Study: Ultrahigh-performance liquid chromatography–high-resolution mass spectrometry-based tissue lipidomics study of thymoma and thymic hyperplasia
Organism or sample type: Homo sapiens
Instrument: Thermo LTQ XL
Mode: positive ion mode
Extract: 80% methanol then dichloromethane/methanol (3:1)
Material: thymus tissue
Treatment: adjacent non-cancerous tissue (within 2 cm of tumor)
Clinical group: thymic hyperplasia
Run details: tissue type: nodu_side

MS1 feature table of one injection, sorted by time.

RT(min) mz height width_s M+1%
6.37 782.267 2.2e4 5 143
6.37 782.845 2.1e4 10 -
6.37 782.311 2.0e4 9 66
6.37 966.378 1.9e4 8 -
6.37 782.197 1.8e4 7 -
6.37 785.759 1.5e4 10 -
6.37 781.570 1.4e4 14 -
6.37 782.161 1.2e4 8 -
6.37 802.041 1.1e4 10 91
6.39 790.536 8.7e4 11 53
6.39 782.407 4.3e4 12 91
6.39 782.298 2.8e4 11 108
6.39 732.498 2.7e4 11 48
6.39 782.898 2.0e4 11 -
6.39 898.538 1.8e4 12 -
6.39 782.907 1.6e4 8 -
6.39 570.472 1.2e4 18 -
6.39 241.599 1.1e4 17 -
6.40 782.659 5.4e4 14 54
6.40 782.469 4.4e4 10 -
6.40 782.421 4.0e4 11 76
6.40 808.538 3.0e4 16 -
6.40 783.425 2.0e4 13 100
6.40 782.237 2.0e4 7 -
6.40 785.120 1.9e4 11 50
6.40 808.712 1.6e4 10 -
6.40 704.525 1.5e4 4 -
6.42 198.078 5.4e4 11 -
6.42 429.500 2.0e4 6 -
6.42 808.497 1.7e4 9 -
6.42 928.589 1.4e4 13 -
6.42 705.612 1.2e4 9 -
6.42 767.543 1.2e4 9 -
6.43 410.761 1.8e4 8 -
6.43 756.611 1.3e4 14 -
6.45 782.646 8.1e4 4 36
6.45 809.620 5.3e4 11 28
6.45 830.565 3.9e4 11 -
6.45 782.684 3.3e4 8 61
6.45 703.489 3.1e4 9 -
6.45 199.952 3.0e4 4 -
6.45 904.591 2.8e4 13 43
6.45 761.517 2.0e4 20 -
6.45 846.539 1.6e4 10 -
6.46 742.575 9.1e4 11 45
6.46 704.547 3.8e4 14 35
6.46 703.495 3.1e4 10 -
6.46 809.549 3.1e4 7 47
6.46 202.149 2.4e4 12 -
6.46 703.667 2.4e4 6 41
6.46 705.601 2.1e4 12 -
6.46 706.566 1.6e4 8 -
6.47 703.509 3.7e4 8 53
6.47 808.643 3.2e4 12 -
6.47 704.641 2.2e4 8 -
6.47 661.528 2.0e4 7 -
6.47 116.143 1.9e4 12 -
6.47 704.509 1.6e4 8 -
6.47 228.196 1.4e4 8 -
6.49 509.504 2.4e4 7 35
6.49 755.606 2.2e4 16 -
6.49 831.569 2.0e4 12 -
6.49 703.727 2.0e4 6 -
6.49 809.541 1.7e4 13 -
6.49 680.481 1.4e4 13 -
6.49 706.509 1.4e4 10 -
6.49 681.485 1.2e4 8 -
6.50 429.405 4.3e4 6 -
6.50 406.329 1.4e4 9 -
6.50 789.543 1.3e4 6 -
6.50 728.558 1.1e4 4 -
6.52 703.623 4.8e4 11 -
6.52 768.591 4.7e4 21 -
6.52 704.528 2.3e4 12 -
6.52 754.576 1.5e4 8 -
6.52 199.960 1.3e4 15 -
6.53 732.607 1.9e4 8 -
6.53 703.459 1.6e4 7 -
6.53 606.508 1.2e4 8 -
6.55 782.605 8.9e4 3 -
6.55 782.532 5.4e4 6 -
6.55 192.610 1.1e4 14 -
6.56 781.619 2.1e4 8 -
6.56 182.577 1.1e4 8 -
6.58 810.523 1.4e4 11 -
6.58 398.761 1.3e4 4 -
6.59 758.461 9.4e4 14 -
6.59 198.075 6.1e4 6 -
6.59 758.094 2.3e4 11 -
6.59 816.587 1.9e4 10 66
6.59 758.975 1.8e4 4 -
6.59 759.062 1.5e4 5 -
6.59 843.523 1.3e4 7 -
6.59 726.535 1.2e4 6 -
6.59 743.054 1.1e4 10 -
6.61 796.523 6.0e4 15 -
6.61 759.428 4.2e4 9 -
6.61 759.713 3.7e4 10 -
6.61 769.558 3.4e4 12 -
6.61 759.876 2.2e4 17 72
6.61 759.219 2.1e4 10 -
6.61 758.182 2.0e4 10 -
6.61 759.929 1.6e4 8 -
6.62 758.302 4.1e4 15 -
6.62 758.263 3.7e4 6 119
6.62 874.536 3.2e4 15 -
6.62 273.494 3.1e4 22 -
6.62 777.540 3.0e4 8 -
6.62 759.785 2.9e4 13 -
6.62 758.940 2.8e4 16 -
6.62 758.226 2.3e4 11 78
6.62 758.169 2.3e4 12 -
6.62 761.275 1.9e4 6 126
6.62 758.084 1.9e4 10 -
6.62 760.026 1.7e4 8 -
6.62 1172.831 1.7e4 7 -
6.62 758.065 1.7e4 12 -
6.62 198.159 1.5e4 10 -
6.62 761.289 1.2e4 8 -
6.62 757.907 1.1e4 3 202
6.64 781.554 7.0e4 18 -
6.64 758.873 4.5e4 11 55
6.64 759.688 4.1e4 13 -
6.64 759.321 3.6e4 5 214
6.64 757.571 3.5e4 12 57
6.64 759.800 3.4e4 12 46
6.64 168.685 2.9e4 9 -
6.64 759.027 2.7e4 13 95
6.64 842.521 2.7e4 14 -
6.64 758.967 2.6e4 13 -
6.64 758.994 2.5e4 11 120
6.64 752.542 2.2e4 12 -
6.64 759.848 2.0e4 8 -
6.64 759.903 1.8e4 10 -
6.64 761.067 1.3e4 10 -
6.64 757.989 1.3e4 7 -
6.64 524.627 1.3e4 9 -
6.65 283.742 9.1e4 21 -
6.65 761.595 8.0e4 12 -
6.65 759.465 5.7e4 11 -
6.65 758.339 5.2e4 13 150
6.65 758.918 3.3e4 12 74
6.65 758.191 2.9e4 9 -
6.65 759.158 2.8e4 13 -
6.65 758.156 2.1e4 11 -
6.65 760.849 2.1e4 5 -
6.65 761.050 1.9e4 10 -
6.65 752.891 1.8e4 8 -
6.65 758.001 1.7e4 5 -
6.65 760.895 1.6e4 9 -
6.65 1148.343 1.4e4 10 143
6.65 199.960 1.3e4 10 -
6.67 189.645 1.0e5 18 16
6.67 760.554 7.3e4 13 -
6.67 198.079 7.1e4 6 -
6.67 758.330 5.6e4 9 83
6.67 189.770 5.4e4 11 -
6.67 189.896 4.4e4 18 -
6.67 778.043 4.3e4 11 -
6.67 758.861 3.4e4 16 79
6.67 759.824 2.6e4 9 61
6.67 759.769 2.5e4 17 -
6.67 759.013 2.5e4 12 61
6.67 966.322 2.5e4 12 -
6.67 758.211 2.5e4 17 -
6.67 759.175 2.4e4 15 -
6.67 759.101 2.3e4 9 136
6.67 761.311 2.3e4 14 -
6.67 761.159 2.1e4 4 -
6.67 757.964 2.1e4 6 -
6.67 764.675 2.0e4 16 -
6.67 813.545 1.8e4 39 -
6.67 758.013 1.8e4 7 -
6.67 757.941 1.7e4 6 218
6.67 241.583 1.6e4 14 -
6.67 778.545 1.5e4 14 -
6.67 758.115 1.5e4 10 -
6.67 757.929 1.5e4 13 -
6.68 698.513 1.1e5 12 37
6.68 759.626 8.5e4 9 47
6.68 758.314 5.1e4 7 101
6.68 758.808 4.8e4 13 39
6.68 758.773 4.4e4 17 75
6.68 758.281 3.8e4 17 103
6.68 758.250 3.6e4 8 137
6.68 429.479 3.4e4 13 -
6.68 761.005 3.4e4 14 52
6.68 758.950 3.1e4 10 74
6.68 759.230 2.2e4 8 140
6.68 759.837 2.1e4 9 -
6.68 759.052 2.1e4 12 120
6.68 758.126 1.9e4 12 -
6.68 315.537 1.8e4 12 -
6.68 759.983 1.8e4 8 139
6.68 759.939 1.7e4 13 80
6.68 757.727 1.4e4 6 -
6.68 190.881 1.2e4 11 -
6.69 770.060 3.9e4 11 -
6.69 758.322 3.7e4 16 118
6.69 838.547 2.7e4 14 -
